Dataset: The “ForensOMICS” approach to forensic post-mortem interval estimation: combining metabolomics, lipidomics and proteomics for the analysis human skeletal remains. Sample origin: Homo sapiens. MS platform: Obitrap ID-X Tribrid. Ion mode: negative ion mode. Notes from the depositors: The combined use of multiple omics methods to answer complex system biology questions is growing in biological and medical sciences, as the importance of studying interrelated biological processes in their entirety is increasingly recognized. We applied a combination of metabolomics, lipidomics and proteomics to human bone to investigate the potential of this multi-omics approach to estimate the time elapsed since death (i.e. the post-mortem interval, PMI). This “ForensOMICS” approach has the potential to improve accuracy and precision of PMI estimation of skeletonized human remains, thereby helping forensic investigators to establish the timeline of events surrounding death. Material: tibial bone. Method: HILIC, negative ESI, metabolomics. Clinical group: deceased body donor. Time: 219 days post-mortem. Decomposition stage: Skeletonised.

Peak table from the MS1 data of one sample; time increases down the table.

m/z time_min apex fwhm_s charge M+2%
613.105 1.92 7.3e4 5 - -
354.133 1.92 5.5e4 7 - -
716.434 1.92 4.5e4 6 - -
980.977 1.92 4.3e4 5 - -
1064.669 1.92 4.2e4 8 - -
363.214 1.92 3.6e4 17 - -
1054.639 1.92 3.5e4 6 - -
536.197 1.92 3.3e4 5 - -
1114.658 1.92 3.3e4 4 1 -
667.426 1.92 3.1e4 5 - -
824.445 1.93 1.5e5 7 1 57
946.586 1.93 8.0e4 7 1 38
733.106 1.93 7.8e4 9 - -
511.078 1.93 7.3e4 6 1 -
651.373 1.93 7.0e4 6 1 -
816.498 1.93 6.8e4 8 1 -
818.456 1.93 5.9e4 6 1 -
433.010 1.93 5.7e4 12 - -
1024.637 1.93 5.4e4 7 1 -
469.256 1.93 5.3e4 8 - -
673.355 1.93 4.9e4 5 - -
1068.653 1.93 4.8e4 2 - -
383.142 1.93 4.7e4 6 - -
359.186 1.93 4.2e4 13 - -
445.129 1.93 4.1e4 12 - -
357.012 1.93 4.0e4 6 - -
826.525 1.93 3.5e4 11 - -
770.456 1.93 3.5e4 4 - -
370.160 1.93 3.4e4 17 - -
828.486 1.93 3.3e4 5 - -
741.342 1.93 3.1e4 4 - -
1122.625 1.93 3.0e4 2 - -
469.127 1.93 2.9e4 6 - -
377.256 1.93 2.9e4 5 - -
535.101 1.93 2.8e4 4 - -
367.214 1.93 2.7e4 5 - -
399.039 1.93 2.7e4 4 - -
740.433 1.94 1.5e5 6 1 -
997.618 1.94 1.3e5 6 1 41
1146.684 1.94 9.9e4 5 1 -
